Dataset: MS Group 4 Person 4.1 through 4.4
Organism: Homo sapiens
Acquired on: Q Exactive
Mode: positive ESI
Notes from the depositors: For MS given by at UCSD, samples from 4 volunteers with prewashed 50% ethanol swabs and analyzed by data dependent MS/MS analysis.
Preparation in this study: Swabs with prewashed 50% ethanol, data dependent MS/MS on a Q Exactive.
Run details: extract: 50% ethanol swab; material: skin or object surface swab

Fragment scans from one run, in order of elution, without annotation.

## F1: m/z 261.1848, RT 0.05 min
mass/charge  Relative intensity
116.0542  3
149.0254  14
150.0284  2
163.1133  2
182.1551  2
187.1140  2
187.9238  3
205.1245  5
208.8855  2
261.1847  100

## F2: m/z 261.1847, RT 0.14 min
mass/charge  Relative intensity
91.9299  2
118.0871  2
149.0233  21
155.9775  3
205.1247  9
261.1845  100

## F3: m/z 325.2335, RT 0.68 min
mass/charge  Relative intensity
84.0821  6
102.0917  73
103.0962  4
121.0398  5
139.0520  7
146.1174  13
156.0785  3
176.1281  100
177.1318  8
307.1333  3

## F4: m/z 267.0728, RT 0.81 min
mass/charge  Relative intensity
120.0823  17
121.0400  33
156.0766  22
167.0702  22
183.0160  28
203.0257  67
207.1023  17
221.0331  40
249.0871  100
249.1231  22

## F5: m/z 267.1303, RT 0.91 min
mass/charge  Relative intensity
120.0813  10
121.0413  16
164.9999  14
166.0862  14
180.9950  12
203.0256  9
249.0870  100
250.0911  16
262.9668  50
267.1340  86

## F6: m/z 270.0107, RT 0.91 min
mass/charge  Relative intensity
139.0883  6
183.0768  5
183.1133  5
229.0819  31
229.1218  4
246.9946  33
247.9978  4
265.0052  100
266.0084  11
267.0067  3

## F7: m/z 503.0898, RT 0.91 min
mass/charge  Relative intensity
185.0119  18
203.0226  100
204.0260  7
221.0332  65
222.0402  5
265.0059  6
331.0698  88
332.0735  13
371.0893  5
375.0412  18

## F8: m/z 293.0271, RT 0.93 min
mass/charge  Relative intensity
136.0757  5
160.1331  7
246.9943  26
265.0051  100
266.0083  10
270.9743  5
272.0439  5
277.1229  6
283.0157  11
288.0212  8

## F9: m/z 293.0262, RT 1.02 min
mass/charge  Relative intensity
136.0757  4
246.9944  26
265.0052  100
266.0084  11
267.0070  4
270.9749  6
272.0434  4
277.1177  5
283.0157  10
288.0208  7

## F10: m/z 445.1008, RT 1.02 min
mass/charge  Relative intensity
157.0719  3
188.0733  8
216.9905  100
217.9936  11
218.9953  5
251.1039  3
275.0205  4
293.0318  4
422.9845  11
440.9962  4

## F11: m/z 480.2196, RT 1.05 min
mass/charge  Relative intensity
146.0602  20
188.0706  100
205.0969  37
218.0848  41
251.0996  60
252.1074  15
285.0753  21
285.9829  26
319.0140  14
433.9874  16

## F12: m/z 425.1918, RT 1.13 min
mass/charge  Relative intensity
118.0657  2
144.0807  3
146.0600  19
159.0916  3
188.0705  100
189.0739  16
205.0970  38
206.1005  5
232.9642  4
265.0047  3

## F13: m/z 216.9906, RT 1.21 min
mass/charge  Relative intensity
93.0712  13
95.0503  14
99.0443  19
139.0754  20
155.0721  15
158.1195  15
181.0994  14
183.0656  26
194.9433  37
216.9906  100

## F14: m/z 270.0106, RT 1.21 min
mass/charge  Relative intensity
110.0715  14
116.0722  4
139.0865  18
183.0764  17
229.0818  51
246.9943  31
248.0017  4
264.9785  5
265.0051  100
266.0079  11

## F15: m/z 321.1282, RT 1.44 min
mass/charge  Relative intensity
86.0613  11
87.0446  20
99.0454  9
120.0824  12
130.1607  12
185.0448  15
280.1749  39
303.1409  100
304.1507  21
305.1125  30

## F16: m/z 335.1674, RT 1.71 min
mass/charge  Relative intensity
99.0428  5
120.0792  3
121.0381  4
137.0578  2
167.0700  3
303.1412  100
304.1445  18
305.1454  2
319.1286  20
335.1673  60

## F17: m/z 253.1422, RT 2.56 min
mass/charge  Relative intensity
95.0860  8
109.0650  10
121.0650  13
123.0442  8
175.1116  8
189.1271  8
207.1030  8
217.1222  19
235.1322  14
253.1409  100

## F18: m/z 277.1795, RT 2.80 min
mass/charge  Relative intensity
93.0703  72
105.0702  59
107.0858  68
109.1014  88
125.0598  64
131.0855  65
147.1168  76
157.1011  60
191.1064  89
259.1690  100

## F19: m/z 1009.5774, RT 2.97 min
mass/charge  Relative intensity
181.0502  1
1009.5753  100

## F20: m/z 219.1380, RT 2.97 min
mass/charge  Relative intensity
105.0702  48
119.0857  54
131.0856  88
133.1012  85
147.1167  42
159.0804  57
159.1169  48
173.1324  82
201.1274  43
219.1413  100

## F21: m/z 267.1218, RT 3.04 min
mass/charge  Relative intensity
99.0444  25
107.0858  12
123.0805  10
149.0960  14
203.1064  18
231.1018  13
245.0468  10
249.1156  10
249.1532  10
267.1247  100

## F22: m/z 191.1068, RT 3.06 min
mass/charge  Relative intensity
105.0702  37
109.0650  52
119.0857  29
131.0856  34
133.1012  62
145.1011  64
147.1168  24
163.1116  54
173.0959  27
191.1093  100

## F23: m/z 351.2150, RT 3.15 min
mass/charge  Relative intensity
93.0704  5
99.0445  9
107.0857  7
109.0650  7
123.0804  6
125.0960  6
149.0959  6
293.1782  6
333.2090  5
351.2201  100

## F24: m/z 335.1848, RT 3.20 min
mass/charge  Relative intensity
93.0703  8
99.0444  9
107.0870  10
109.0662  8
123.0805  8
125.0961  8
133.1012  7
149.0960  8
176.0706  7
335.1821  100

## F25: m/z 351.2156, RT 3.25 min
mass/charge  Relative intensity
93.0703  6
99.0444  13
107.0858  6
109.0650  8
123.0805  6
125.0960  5
135.0803  6
153.0909  14
211.1357  5
351.2201  100

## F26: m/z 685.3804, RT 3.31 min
mass/charge  Relative intensity
79.0556  1
81.0340  2
83.0498  1
89.0611  2
95.0507  1
107.0506  1
133.0876  1
137.0597  1
181.0497  1
685.3795  100

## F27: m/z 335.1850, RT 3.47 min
mass/charge  Relative intensity
93.0703  4
95.0860  4
107.0859  4
123.0805  3
125.0961  5
133.1029  4
149.0961  4
176.0705  4
275.1636  4
335.1826  100

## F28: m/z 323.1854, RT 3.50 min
mass/charge  Relative intensity
86.0970  41
91.0547  42
93.0704  43
95.0859  42
99.0445  44
107.0858  49
109.0650  48
123.0805  42
135.0804  45
323.1887  100

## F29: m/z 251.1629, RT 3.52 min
mass/charge  Relative intensity
93.0703  11
99.0445  11
107.0858  8
123.0806  8
125.0961  8
133.1012  10
145.1012  8
173.0958  8
233.1526  8
251.1616  100

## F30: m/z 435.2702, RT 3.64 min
mass/charge  Relative intensity
81.0705  72
93.0703  72
95.0859  76
107.0858  93
109.1015  75
119.0858  62
149.0960  87
167.0702  76
335.1825  100
377.2317  64

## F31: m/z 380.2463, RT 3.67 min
mass/charge  Relative intensity
81.0704  72
93.0703  83
95.0860  79
99.0444  71
107.0859  100
109.1015  73
125.0963  73
133.1013  73
149.0982  64
177.0912  73

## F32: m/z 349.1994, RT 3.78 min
mass/charge  Relative intensity
81.0704  10
93.0704  8
99.0444  8
109.1014  9
120.0809  8
125.0962  8
173.1195  11
175.0755  11
333.2112  9
349.1984  100

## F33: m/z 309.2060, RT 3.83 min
mass/charge  Relative intensity
93.0703  53
95.0859  53
99.0444  58
99.0808  46
107.0858  63
109.1014  50
123.0806  62
125.0962  62
291.2016  76
309.2094  100

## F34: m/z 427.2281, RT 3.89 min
mass/charge  Relative intensity
81.0705  56
83.0497  51
93.0703  54
95.0860  60
99.0444  88
107.0858  83
109.0652  62
109.1027  57
123.0807  51
125.0963  100

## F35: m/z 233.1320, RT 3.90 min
mass/charge  Relative intensity
81.0705  4
91.0547  41
105.0702  25
117.0700  18
155.0854  9
191.0853  12
204.0930  5
205.1012  9
218.1087  14
233.1355  100

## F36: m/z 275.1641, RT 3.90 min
mass/charge  Relative intensity
93.0703  46
95.0860  41
105.0702  46
107.0859  47
131.0856  58
135.0804  40
145.1012  42
173.0960  46
191.1065  100
275.1681  94

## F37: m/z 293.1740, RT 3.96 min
mass/charge  Relative intensity
81.0704  32
93.0703  32
95.0860  38
99.0444  37
99.0808  29
107.0858  41
123.0806  31
125.0963  33
275.2048  31
293.1776  100

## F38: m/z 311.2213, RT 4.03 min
mass/charge  Relative intensity
81.0705  84
93.0704  91
95.0860  99
107.0870  89
119.0856  67
123.0806  93
125.0962  100
127.1118  67
275.2047  76
289.0726  90

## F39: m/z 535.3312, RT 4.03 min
mass/charge  Relative intensity
89.0603  5
107.0858  5
109.0649  4
111.0443  5
123.0807  5
125.0961  8
137.0596  5
335.1827  6
517.3203  4
535.3281  100

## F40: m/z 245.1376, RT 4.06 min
mass/charge  Relative intensity
81.0705  12
83.0861  19
97.1016  72
107.0858  25
115.0757  18
124.0870  49
125.0962  100
171.1015  13
189.1120  77
227.1274  16

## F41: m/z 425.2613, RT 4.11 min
mass/charge  Relative intensity
95.0860  4
99.0444  4
107.0859  3
119.0858  3
125.0962  4
205.0494  7
270.2425  100
271.2458  22
357.0966  6
425.2635  67

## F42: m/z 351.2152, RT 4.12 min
mass/charge  Relative intensity
81.0704  3
93.0703  4
95.0859  5
99.0455  4
107.0870  4
109.1026  3
119.0857  3
123.0807  4
125.0978  3
351.2140  100

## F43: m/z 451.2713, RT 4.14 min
mass/charge  Relative intensity
93.0704  17
95.0870  16
99.0455  15
107.0870  22
119.0858  15
121.0398  23
125.0962  19
139.0519  17
147.1170  16
451.2716  100

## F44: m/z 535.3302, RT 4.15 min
mass/charge  Relative intensity
93.0705  6
107.0859  7
109.0651  6
125.0962  9
309.1688  6
335.1822  9
419.2434  9
477.2833  10
517.3176  6
535.3284  100

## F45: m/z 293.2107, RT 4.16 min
mass/charge  Relative intensity
81.0704  69
93.0703  82
95.0496  66
95.0860  71
107.0859  78
109.1015  56
123.0806  53
127.1119  57
151.1117  100
277.2207  58

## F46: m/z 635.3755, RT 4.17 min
mass/charge  Relative intensity
81.0704  9
89.0601  12
107.0860  9
125.0961  14
133.0862  9
227.1269  13
251.1257  13
309.1662  9
419.2404  11
635.3792  100

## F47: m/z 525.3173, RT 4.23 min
mass/charge  Relative intensity
81.0704  6
83.0505  5
93.0714  6
95.0496  5
99.0455  6
107.0870  8
109.0663  6
123.0806  5
125.0965  8
525.3195  100

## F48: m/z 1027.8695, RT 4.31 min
mass/charge  Relative intensity
240.2317  100
241.2350  16
343.2949  21
344.2980  4

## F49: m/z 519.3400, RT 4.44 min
mass/charge  Relative intensity
81.0705  8
95.0859  8
107.0858  10
109.0650  6
109.1015  8
121.1014  6
125.0961  9
149.0961  6
184.0734  8
519.3360  100

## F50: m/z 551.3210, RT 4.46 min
mass/charge  Relative intensity
81.0705  26
95.0860  31
99.0445  27
107.0859  36
123.0821  26
125.0963  48
184.0732  26
251.1249  33
335.1824  48
551.3179  100

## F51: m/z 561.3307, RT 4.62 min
mass/charge  Relative intensity
83.0861  59
97.1016  65
111.0807  36
125.0962  100
175.0964  60
189.1120  96
213.1119  48
227.1275  85
355.2110  37
373.2217  34

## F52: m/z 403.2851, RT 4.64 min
mass/charge  Relative intensity
81.0704  4
95.0861  3
109.1015  5
226.2164  24
227.2196  4
229.1428  5
269.1747  3
270.2425  100
271.2458  21
377.1293  3

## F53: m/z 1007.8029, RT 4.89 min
mass/charge  Relative intensity
268.2632  100
269.2664  17
371.3264  22
372.3296  5

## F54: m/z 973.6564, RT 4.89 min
mass/charge  Relative intensity
268.2632  100
269.2664  18
270.2696  1
371.3263  12
372.3296  3

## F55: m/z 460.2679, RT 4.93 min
mass/charge  Relative intensity
81.0714  9
95.0872  14
107.0872  14
109.1029  10
119.0873  100
120.0908  10
125.0980  12
135.0824  28
230.2519  58
231.2552  16

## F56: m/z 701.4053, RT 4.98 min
mass/charge  Relative intensity
89.0602  4
133.0860  2
144.9929  4
163.0034  100
164.0065  4
164.9985  2
227.2002  3
345.1702  59
346.1732  11
379.1460  3

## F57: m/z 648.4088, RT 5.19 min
mass/charge  Relative intensity
89.0602  4
90.0555  1
107.0857  1
133.0860  2
184.0734  2
227.2004  2
294.2038  7
297.2396  100
298.2429  20
449.2344  2

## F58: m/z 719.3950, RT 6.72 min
mass/charge  Relative intensity
89.0611  4
117.0923  3
133.0874  3
485.3816  9
486.3922  3
529.4064  6
599.4485  15
600.4507  7
640.5358  4
719.3979  100

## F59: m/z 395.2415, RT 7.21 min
mass/charge  Relative intensity
110.0726  6
112.0878  5
177.0069  4
189.0074  4
303.2342  13
331.1807  7
349.1951  10
349.2410  44
350.2434  5
395.2410  100

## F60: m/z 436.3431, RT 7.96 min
mass/charge  Relative intensity
84.0820  9
84.9610  7
149.0233  100
167.0352  13
248.9018  9
266.9136  18
301.7970  6
340.8833  7
414.2784  7
414.7872  26
